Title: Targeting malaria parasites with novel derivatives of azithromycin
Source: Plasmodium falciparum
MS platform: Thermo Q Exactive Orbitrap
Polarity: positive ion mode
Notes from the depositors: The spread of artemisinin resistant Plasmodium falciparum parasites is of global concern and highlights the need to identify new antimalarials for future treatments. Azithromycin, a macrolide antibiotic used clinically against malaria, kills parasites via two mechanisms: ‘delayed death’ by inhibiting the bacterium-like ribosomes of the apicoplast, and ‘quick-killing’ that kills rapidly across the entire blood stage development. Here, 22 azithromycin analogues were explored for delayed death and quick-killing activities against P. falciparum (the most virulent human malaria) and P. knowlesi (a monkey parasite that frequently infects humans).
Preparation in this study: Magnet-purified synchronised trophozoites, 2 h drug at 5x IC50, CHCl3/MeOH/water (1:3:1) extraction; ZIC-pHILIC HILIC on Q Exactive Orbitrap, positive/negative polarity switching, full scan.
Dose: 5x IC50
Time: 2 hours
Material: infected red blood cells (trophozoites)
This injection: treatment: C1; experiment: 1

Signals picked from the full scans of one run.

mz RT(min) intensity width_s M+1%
351.250 3.26 2.2e5 117 -
171.113 3.47 2.2e5 26 10
795.512 3.51 4.3e5 13 -
793.498 3.51 3.0e5 12 44
797.529 3.52 8.3e5 13 50
799.541 3.54 4.0e5 13 58
771.513 3.55 8.9e5 13 49
603.531 3.57 1.6e6 13 37
749.531 3.57 9.1e5 11 -
775.545 3.57 6.6e5 11 69
605.546 3.57 6.6e5 12 35
778.561 3.57 4.3e5 15 -
769.497 3.57 3.8e5 12 -
835.529 3.57 2.8e5 14 -
625.516 3.57 2.4e5 12 -
792.573 3.58 8.8e6 11 46
766.557 3.58 8.6e6 11 46
790.557 3.58 6.7e6 12 46
764.542 3.58 3.9e6 11 46
794.586 3.58 3.6e6 11 38
816.572 3.58 1.4e6 10 43
840.572 3.58 8.4e5 11 47
575.500 3.58 6.9e5 12 44
601.515 3.58 6.1e5 13 52
842.586 3.58 5.8e5 11 59
88.064 3.58 4.8e5 10 -
85.173 3.58 4.7e5 11 -
773.528 3.58 4.3e5 11 56
747.515 3.58 4.0e5 9 -
777.558 3.58 3.7e5 12 -
87.840 3.58 3.5e5 11 -
599.501 3.58 3.0e5 10 42
88.175 3.58 2.2e5 9 -
788.542 3.60 6.1e6 12 46
814.557 3.60 2.7e6 12 39
786.526 3.60 2.3e6 13 49
577.516 3.60 1.9e6 12 45
762.526 3.60 1.3e6 12 48
838.556 3.60 1.1e6 12 44
808.511 3.60 4.0e5 11 55
87.616 3.60 3.4e5 12 -
796.515 3.60 2.3e5 11 -
812.542 3.61 3.5e6 12 48
810.526 3.61 1.7e6 12 56
836.541 3.61 1.5e6 10 48
784.511 3.61 8.8e5 10 43
760.512 3.61 5.2e5 6 49
692.521 3.61 2.6e5 12 39
834.525 3.63 5.1e5 14 -
904.588 3.63 2.2e5 11 -
880.588 3.65 4.6e5 10 53
752.546 3.65 3.5e5 9 -
882.603 3.65 2.7e5 8 -
750.537 3.66 4.8e5 19 -
688.584 3.66 4.4e5 8 57
782.495 3.66 2.7e5 9 39
748.517 3.66 2.6e5 11 -
682.539 3.66 2.4e5 5 -
636.555 3.68 5.4e6 8 45
612.555 3.68 4.0e6 9 42
634.539 3.68 3.1e6 9 43
610.539 3.68 2.9e6 8 46
660.555 3.68 2.9e6 8 45
686.570 3.68 8.7e5 6 45
339.288 3.68 6.9e5 8 24
608.524 3.68 6.8e5 9 35
697.365 3.68 3.4e5 10 -
656.524 3.68 3.2e5 6 43
598.539 3.68 2.8e5 7 -
648.628 3.68 2.7e5 5 -
666.602 3.68 2.6e5 6 -
638.571 3.69 8.2e6 9 47
662.570 3.69 1.5e6 8 54
658.540 3.69 1.5e6 9 42
632.524 3.69 1.1e6 7 36
584.525 3.69 8.4e5 8 39
641.303 3.69 5.9e5 10 27
1194.818 3.69 4.2e5 6 81
624.554 3.69 4.1e5 6 -
613.271 3.69 3.7e5 10 -
87.175 3.69 3.1e5 3 -
654.331 3.69 2.8e5 7 -
87.511 3.69 2.7e5 5 -
647.458 3.69 2.3e5 8 -
669.333 3.71 5.4e5 7 -
626.571 3.71 3.0e5 8 -
276.728 3.71 2.5e5 8 -
582.509 3.71 2.4e5 7 -
752.559 3.74 5.2e5 10 -
429.372 3.74 4.6e5 17 21
87.287 3.75 3.4e5 6 -
87.063 3.75 2.5e5 6 -
836.613 3.77 1.8e6 25 53
739.509 3.77 5.4e5 27 -
796.583 3.77 5.3e5 12 -
827.597 3.77 2.8e5 11 -
806.568 3.78 3.0e6 25 51
772.581 3.78 1.5e6 26 -
769.553 3.78 6.0e5 21 -
804.549 3.78 4.4e5 8 -
89.842 3.78 4.3e5 7 -
808.583 3.80 7.7e6 27 49
716.520 3.80 2.1e6 39 48
714.505 3.80 7.2e5 19 49
770.564 3.80 5.9e5 17 62
87.063 3.80 3.7e5 14 -
788.614 3.81 2.3e7 39 44
786.599 3.81 2.3e7 35 46
782.567 3.81 1.3e7 37 48
810.598 3.81 5.5e6 30 47
812.612 3.81 2.4e6 28 39
740.521 3.81 2.2e6 35 44
834.599 3.81 2.2e6 20 40
87.400 3.81 1.2e6 37 -
738.506 3.81 1.2e6 31 -
87.624 3.81 1.2e6 27 -
719.540 3.81 1.0e6 34 -
87.511 3.81 5.6e5 10 -
87.735 3.81 5.6e5 27 -
87.287 3.81 3.3e5 5 -
331.253 3.81 3.1e5 4 -
742.531 3.83 1.2e6 34 -
832.583 3.83 6.2e5 21 74
90.066 3.83 2.5e5 17 -
759.571 3.84 1.4e7 37 -
784.583 3.84 1.3e7 32 48
775.605 3.84 1.8e6 36 27
744.547 3.84 1.8e6 27 -
720.550 3.84 1.0e6 41 -
87.176 3.84 7.3e5 18 -
86.952 3.84 7.2e5 16 -
760.439 3.84 6.5e5 11 -
746.566 3.86 4.4e6 37 -
826.594 3.86 6.1e5 21 -
190.144 3.86 5.6e5 22 -
808.462 3.86 3.6e5 21 -
756.552 3.88 3.6e6 33 -
781.554 3.88 1.8e6 30 -
743.538 3.88 5.8e5 25 -
728.520 3.88 3.5e5 18 -
774.600 3.89 3.7e6 33 -
718.536 3.89 2.0e6 50 -
735.571 3.91 3.9e6 41 -
745.552 3.91 8.6e5 33 -
754.536 3.91 7.2e5 25 -
87.287 3.91 3.3e5 15 -
780.552 3.92 3.7e6 31 -
730.534 3.92 2.0e6 29 39
87.511 3.92 6.3e5 7 -
355.285 3.92 3.0e5 5 -
341.304 3.94 2.8e6 23 -
404.373 3.94 7.6e5 17 -
760.583 3.95 1.0e8 41 46
758.568 3.95 3.1e7 38 -
732.553 3.95 1.0e7 37 48
313.273 3.95 8.9e6 23 20
706.537 3.95 2.5e6 28 42
747.570 3.95 2.2e6 28 48
798.560 3.95 1.3e6 21 48
267.172 3.95 9.2e5 9 -
686.572 3.95 9.2e5 26 -
773.586 3.95 8.6e5 20 -
390.321 3.95 7.1e5 15 -
704.520 3.95 6.6e5 18 41
755.539 3.95 3.5e5 6 -
787.661 3.95 3.0e5 15 -
376.342 3.97 2.2e7 49 22
359.315 3.97 8.7e6 47 24
757.557 3.97 1.7e6 28 -
712.577 3.97 9.5e5 65 -
239.237 3.97 9.2e5 17 -
279.159 3.97 6.0e5 8 -
391.284 3.97 3.9e5 8 -
149.023 3.97 3.9e5 9 -
348.310 3.98 5.4e7 34 22
331.284 3.98 3.2e7 34 25
734.568 3.98 8.4e6 41 -
683.542 3.98 3.4e6 61 46
813.683 3.98 1.9e6 47 -
800.576 3.98 5.7e5 7 -
257.247 3.98 4.9e5 7 -
357.300 4.00 4.0e5 10 -
93.957 4.00 3.6e5 4 -
375.310 4.00 3.5e5 11 -
362.326 4.00 3.4e5 7 -
732.618 4.00 2.3e5 22 -
86.952 4.01 5.2e5 12 -
342.308 4.03 7.9e5 14 -
450.285 4.03 6.3e5 13 -
764.596 4.03 4.9e5 20 -
780.433 4.03 3.5e5 14 -
431.311 4.04 6.2e5 22 -
267.268 4.04 5.1e5 5 -
87.176 4.04 4.8e5 8 -
325.235 4.04 3.5e5 8 -
736.575 4.06 1.0e6 29 -
388.183 4.06 8.0e5 10 -
315.174 4.06 6.3e5 6 -
690.504 4.06 3.7e5 8 -
94.069 4.06 2.7e5 5 -
